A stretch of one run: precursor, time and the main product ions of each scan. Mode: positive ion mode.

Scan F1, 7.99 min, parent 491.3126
95.0850 10
104.0574 7
119.0844 7
123.1207 12
135.0773 7
143.1102 7
159.1144 10
171.1450 7
210.1324 7
215.1097 7
217.1615 8
220.1275 7
228.1485 7
345.2125 9
373.7175 7
434.2894 8
435.3299 10
451.3140 28
453.3358 16
459.4398 7
473.3626 11
474.3233 10
475.3357 8
481.2587 10
485.3510 7
489.3019 13
489.3490 20
491.3128 100

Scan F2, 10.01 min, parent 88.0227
77.0009 42
77.9974 81
86.0056 100

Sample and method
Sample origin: Homo sapiens
Mass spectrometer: maXis
Material: house wall surface swab
Data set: Amazon urbanization skin and environmental samples
Keywords: Amazon, skin, environment, urbanization
Accession: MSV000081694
